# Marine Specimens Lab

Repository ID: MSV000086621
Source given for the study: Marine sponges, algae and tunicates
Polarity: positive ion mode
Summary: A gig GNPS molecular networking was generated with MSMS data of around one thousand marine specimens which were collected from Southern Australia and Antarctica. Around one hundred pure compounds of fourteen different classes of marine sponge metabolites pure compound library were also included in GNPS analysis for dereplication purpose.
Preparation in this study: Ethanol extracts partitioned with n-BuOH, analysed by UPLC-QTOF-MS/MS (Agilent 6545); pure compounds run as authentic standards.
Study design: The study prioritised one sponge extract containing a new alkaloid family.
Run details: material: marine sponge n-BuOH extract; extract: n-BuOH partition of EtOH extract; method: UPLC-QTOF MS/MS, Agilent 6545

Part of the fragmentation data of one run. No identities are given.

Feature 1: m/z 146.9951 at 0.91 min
145.0603|80
120.0637|236
120.0243|116
108.0641|92
104.9865|168
103.0411|76
93.0433|43
92.0333|257
91.0430|999
90.9570|91
84.9138|118
79.0048|345
77.0268|306
74.9696|110
72.9293|612
71.9148|549
70.9669|236
70.9271|681
68.9694|543
68.9190|192
66.0294|171
65.0250|418
62.9778|290
58.0512|277
56.9205|278
55.9229|325

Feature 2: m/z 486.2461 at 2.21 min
218.0972|269
202.1023|274
202.0734|366
173.0790|338
171.0594|289
168.0109|284
164.0532|735
162.0406|280
160.0663|348
159.0654|273
147.0610|455
145.0493|275
136.0193|312
133.0494|456
131.0322|262
122.0093|299
121.0500|266
113.0125|386
110.0100|339
109.0485|563
107.9931|915
107.0363|533
105.0199|536
97.0156|570
95.9974|641
95.0372|999
94.0169|351
81.0226|531

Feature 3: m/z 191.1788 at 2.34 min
189.0126|96
161.0780|74
160.0551|104
146.9869|117
134.9917|73
134.0476|267
121.0127|84
119.0366|115
108.0440|78
107.0425|121
105.0211|424
95.0410|183
94.0290|185
93.0220|557
92.0124|176
91.0073|763
81.0232|132
80.0116|128
79.0089|797
76.9925|641
69.0253|206
68.0157|169
67.0122|313
66.0044|115
64.9944|304
57.0275|75
55.0139|999
52.9997|444

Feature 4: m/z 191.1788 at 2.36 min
148.0592|121
148.0359|64
135.0607|159
133.0491|97
124.9344|165
121.0155|139
120.0380|69
119.0328|167
118.0117|88
115.0034|75
107.0372|133
105.0220|343
104.9992|122
103.0050|77
95.0350|64
93.0227|215
91.0067|762
86.0159|79
82.0254|53
80.8933|44
79.0101|407
78.9727|143
76.9931|999
69.0244|91
67.0089|719
64.9953|88
56.9902|103
55.0137|640

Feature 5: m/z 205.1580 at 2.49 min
158.0202|96
149.0412|73
147.0289|193
135.0278|209
133.0098|167
132.1293|140
131.0284|249
130.9961|283
130.0267|135
122.0502|134
119.0325|134
107.0003|165
105.0196|411
95.0350|181
93.0211|235
91.0061|999
83.0035|437
81.0225|213
80.0154|140
79.0058|205
78.0031|228
77.9955|362
69.0299|165
67.0087|133
64.9948|295
55.0138|689
53.0001|75
50.9808|123

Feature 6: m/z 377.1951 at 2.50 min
205.1043|439
190.0819|130
187.0934|177
163.0597|258
161.0786|137
154.9811|220
149.0423|301
145.0506|284
137.0473|140
135.0655|205
135.0294|940
131.0343|138
123.0302|497
121.0518|999
121.0119|161
119.0338|177
109.0507|360
109.0149|502
107.0369|799
105.0210|325
95.0385|832
93.0228|232
83.0395|158
83.0044|650
81.0252|580
79.0099|168
69.0269|232
55.0145|407

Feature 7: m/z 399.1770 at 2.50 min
371.1378|596
355.1508|820
355.1328|999
353.1210|72
327.1418|112
298.0993|249
275.0462|202
253.0622|138
248.0050|382
235.0494|73
210.0276|113
175.0539|145
172.0642|286
165.9960|263
161.0820|93
151.9551|217
149.0756|792
143.0316|386
136.0704|600
127.0007|619
123.0656|934
107.0469|50
95.0377|316
91.0109|181
81.0211|445

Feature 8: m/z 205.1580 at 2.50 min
202.0228|118
175.0570|142
160.0280|118
148.0312|142
147.0296|165
145.0157|174
132.0027|117
131.0361|123
121.0118|264
120.0350|131
119.0328|169
107.0375|143
105.0198|310
104.0096|142
103.0070|138
95.0364|119
94.0229|126
93.0223|154
92.9914|117
92.0122|133
91.0075|999
79.0091|389
76.9934|414
69.0278|224
68.9884|165
67.0118|210
55.0142|667
54.9763|152

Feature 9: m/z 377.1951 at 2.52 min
205.1049|252
199.0142|162
175.0946|177
175.0591|178
163.0603|209
161.0410|156
159.0269|157
154.9819|161
148.0701|161
135.0641|272
135.0285|471
133.0459|153
126.9915|167
123.0285|348
121.0505|969
119.0344|207
109.0147|391
107.0386|350
105.0214|220
95.0387|999
93.0217|332
83.0401|417
83.0045|404
81.0247|402
79.0075|156
69.0286|278
67.0124|269
55.0146|143

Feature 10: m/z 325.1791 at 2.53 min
296.0784|439
295.0800|999
280.0543|616
277.0675|278
269.0626|305
268.0938|278
268.0658|257
253.0669|745
249.0753|297
245.0441|355
240.0589|260
239.0476|253
235.0546|339
232.0712|506
223.0916|234
219.0607|330
217.0510|443
213.0765|438
209.0863|278
209.0391|287
207.0606|286
197.0816|266
196.0677|513
195.0628|571
195.0268|312
193.0455|404
181.0484|613
157.0454|298

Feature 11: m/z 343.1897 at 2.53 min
295.0788|657
280.0583|750
277.0608|352
253.0308|566
240.0945|363
237.1106|431
227.0526|326
226.0427|330
223.0579|309
222.0863|360
220.0691|320
213.0722|484
210.0877|342
210.0546|345
199.0620|325
197.0785|910
196.0699|999
195.0594|425
193.0515|299
185.0800|318
181.0526|363
159.0650|447
157.0472|403
145.0503|675
119.0351|807
84.9847|315
58.9723|461
57.0309|320

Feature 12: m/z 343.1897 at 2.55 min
325.1145|336
295.0738|998
277.0630|617
253.0601|497
247.0861|493
223.0920|346
222.0817|437
199.0558|306
197.0767|609
196.0654|616
195.0611|636
193.0454|404
183.0631|478
181.0459|600
170.0520|568
169.0070|331
159.0648|340
146.0481|318
145.0500|577
143.0325|771
119.0339|999
107.0364|523
105.0220|448
95.9939|406
94.9983|432
58.9716|655
56.9939|329
54.9779|378

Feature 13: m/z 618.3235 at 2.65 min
601.2809|222
600.2745|481
526.2349|202
500.2236|105
485.2206|272
484.2252|347
483.2138|129
482.2055|493
454.1796|79
399.1808|84
367.1571|92
347.1674|91
340.1399|80
338.1225|72
329.1521|150
264.0534|77
261.0896|75
259.0623|165
258.0533|150
245.0452|187
217.0135|100
190.9988|82
189.9912|292
177.9890|106
176.9845|999
163.0545|73
152.0267|76
150.0348|107

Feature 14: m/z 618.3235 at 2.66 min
601.2781|127
600.2772|327
526.2511|100
500.2216|89
485.2278|151
484.2213|427
483.2163|144
482.2056|408
454.1715|137
422.2080|64
381.1703|85
367.1577|105
338.1180|112
329.1519|144
272.0693|95
259.0634|94
245.0446|95
244.0406|98
231.0352|71
217.0194|80
215.0727|84
195.0304|79
191.1240|109
191.0045|68
190.0099|86
189.9939|110
176.9859|999
95.0371|166

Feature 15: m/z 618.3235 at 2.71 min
601.2792|76
600.2837|201
557.3400|82
544.2424|83
502.2259|130
501.2156|194
500.2243|226
485.2292|96
484.2304|165
483.2105|105
482.2112|187
338.1149|123
259.0624|168
258.0840|83
258.0546|149
245.0471|118
244.0388|193
227.0845|291
217.0167|105
191.1288|75
191.0004|113
189.9968|77
177.9906|119
176.9862|999
175.9780|114
112.0370|101
98.0132|355
70.0208|160

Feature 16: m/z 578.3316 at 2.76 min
256.1126|240
224.0701|216
210.0570|431
202.0631|230
188.0514|222
185.0724|241
185.0615|247
182.0260|441
181.0296|416
176.0530|300
169.0334|294
168.0114|251
164.0539|484
159.0617|220
153.9960|525
141.0202|219
141.0036|257
139.9796|241
136.0645|275
135.0639|242
133.0480|289
113.0076|250
110.0090|447
107.9954|352
107.0359|999
95.0378|472
93.0220|315
81.0240|464

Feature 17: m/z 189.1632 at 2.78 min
159.0619|258
145.0480|91
133.0460|67
132.0355|145
131.0322|291
130.0280|73
129.0151|64
120.0383|79
119.0334|99
118.0242|82
117.0186|315
115.0042|67
107.0359|98
105.0211|347
103.0050|217
95.0375|153
93.0209|186
92.0113|238
91.0078|911
81.0235|250
79.0098|198
78.0004|192
76.9933|470
69.0247|120
67.0108|382
64.9965|110
55.0136|999
52.9988|74

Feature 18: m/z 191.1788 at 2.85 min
165.0172|92
161.0785|100
152.0057|241
121.0483|197
121.0143|216
120.0461|137
119.0376|75
116.0082|196
109.0421|114
107.0378|348
106.0254|100
105.0222|563
103.0036|132
96.0365|102
93.0233|349
91.0082|803
90.0034|122
81.0226|203
80.0200|156
79.0107|605
77.9962|155
76.9938|658
70.0309|240
69.0270|506
67.0111|519
56.0152|198
55.0143|999
52.9964|96

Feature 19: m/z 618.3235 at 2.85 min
545.2386|81
544.2428|175
503.2343|263
502.2266|262
501.2230|168
500.2191|537
484.2164|137
482.2085|99
472.1841|301
428.1920|126
356.1304|207
325.1080|81
314.1153|78
262.0472|81
261.0401|293
260.0368|91
248.0334|80
233.0059|79
232.0392|77
220.0066|104
191.0025|94
189.9934|769
176.9857|999
175.9786|183
163.0053|95
153.0338|98
95.0364|168
93.0237|78

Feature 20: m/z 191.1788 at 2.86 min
165.0127|202
161.0786|67
133.0479|134
119.0348|136
117.0257|68
109.0528|90
107.0341|65
106.0278|115
105.0206|539
104.9177|61
95.0369|363
94.0268|100
93.0215|336
92.0192|125
91.0071|999
83.0384|93
81.0232|389
80.0134|140
79.0090|457
77.9953|201
76.9929|579
69.0274|54
67.0106|505
57.8921|48
56.0164|91
55.0135|625
52.9984|172
50.9836|72

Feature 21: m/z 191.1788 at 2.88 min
179.0224|117
164.0247|63
143.0353|70
136.0235|150
130.0200|70
121.0479|45
119.0373|166
107.0361|84
106.0331|42
106.0255|93
105.0184|758
102.9028|77
95.0361|237
92.0062|127
91.0071|999
81.0270|141
79.0084|703
76.9932|338
69.0256|209
69.0167|251
68.0143|67
67.0119|497
64.9950|186
57.0272|139
55.0138|840

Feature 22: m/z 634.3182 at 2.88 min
516.2140|65
498.2074|66
449.2057|110
426.1846|67
398.1725|80
386.1495|66
381.1295|104
379.1533|57
356.1308|96
344.0919|85
322.0835|58
289.1272|55
260.0345|747
247.0219|243
246.0181|999
217.0618|56
216.0098|80
204.0694|59
191.1279|73
184.0197|68
177.0699|57
147.0592|85
144.0005|59
139.9908|274
136.0722|58
121.0482|88
95.0376|81
60.0140|55

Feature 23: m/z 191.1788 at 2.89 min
135.0692|86
119.0334|51
117.0200|148
108.0449|113
107.0336|152
105.0196|193
93.0242|462
91.0064|587
90.9811|67
85.0334|103
80.0031|102
79.0106|812
76.9947|999
69.0271|414
67.9702|53
67.0113|487
55.0152|841
54.0104|101
50.9823|132

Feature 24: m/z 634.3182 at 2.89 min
501.2007|90
449.2056|262
368.1064|70
367.1178|161
356.1365|75
329.0987|82
313.0672|75
260.0355|652
249.0920|163
247.0222|84
246.0186|999
242.0194|113
213.0002|93
195.0562|78
191.1251|136
190.9998|87
189.9947|100
184.0211|126
181.0293|75
176.9902|195
175.9811|72
162.0564|90
147.0661|72
140.9961|81
139.9904|194
121.0503|88
109.0508|69
95.0366|93

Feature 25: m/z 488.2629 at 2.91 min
236.0715|290
210.0549|312
190.0682|522
178.0726|503
176.0526|410
164.0523|295
154.0011|652
152.9994|576
151.0196|326
141.0017|405
139.9807|327
135.0650|316
134.0566|275
133.0473|308
123.0665|391
121.0505|425
112.0247|334
110.0117|399
109.0532|578
107.9972|707
107.0371|713
105.0218|496
98.9946|397
95.9991|500
95.0371|999
91.0100|514
81.0239|434
55.0151|585

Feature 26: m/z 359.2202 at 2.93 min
249.0720|45
207.0117|55
183.0063|49
177.1128|49
168.9961|999
163.0956|216
149.0838|67
142.0031|79
141.0023|366
125.9788|102
122.9928|532
121.0488|103
119.0342|207
110.0527|44
105.0185|45
95.0008|96
93.0239|94
84.9801|62
81.0228|67
69.0262|86
67.0093|50
54.9746|57

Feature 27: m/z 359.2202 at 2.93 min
189.1088|47
171.0024|56
169.9987|103
168.9972|999
164.0954|74
163.0925|136
157.0493|62
153.9712|94
142.0043|70
141.0038|236
138.9859|50
125.9801|103
123.9965|70
122.9941|327
121.0525|88
119.0348|76
107.0376|83
106.0311|45
96.0032|44
95.0384|91
95.0048|80
93.0214|63
83.0413|41
69.0288|53
67.0106|104
55.0138|46

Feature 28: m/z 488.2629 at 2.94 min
238.1063|255
204.0838|310
190.0694|838
178.0675|638
164.0568|280
157.0454|279
153.9980|416
150.0452|292
147.0633|454
145.0449|333
143.0316|265
141.0010|368
138.0350|467
133.0483|392
122.0114|254
121.0521|611
119.0337|690
110.0110|350
109.0515|473
107.9942|999
107.0349|368
100.9759|261
95.0387|880
93.0223|266
85.0159|240
81.0240|373
69.0276|363
55.0144|510

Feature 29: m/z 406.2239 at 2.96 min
328.1007|74
225.0647|52
215.1208|50
211.9983|50
201.0717|163
192.1318|189
191.1249|999
189.0384|51
166.0618|60
158.0083|51
149.0793|325
140.0130|49
136.0676|102
135.0646|992
126.0205|48
123.0660|110
121.0497|450
119.0350|504
109.0522|373
107.9943|47
107.0356|374
95.0391|618
93.0237|242
83.0386|450
81.0238|184
69.0264|162
57.0289|121
55.0145|184

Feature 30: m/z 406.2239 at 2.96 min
192.1292|418
191.1272|725
178.0651|76
174.0824|85
150.0831|287
149.0805|354
147.0705|71
145.0114|82
144.0302|82
136.0660|90
135.0655|999
123.0651|94
121.0515|365
119.0354|712
109.0524|767
108.0405|74
107.0375|262
99.9923|94
97.0521|220
95.0377|798
95.0055|69
93.0221|270
83.0399|110
81.0243|173
69.0261|115
67.0115|126
57.0275|97
54.9784|80
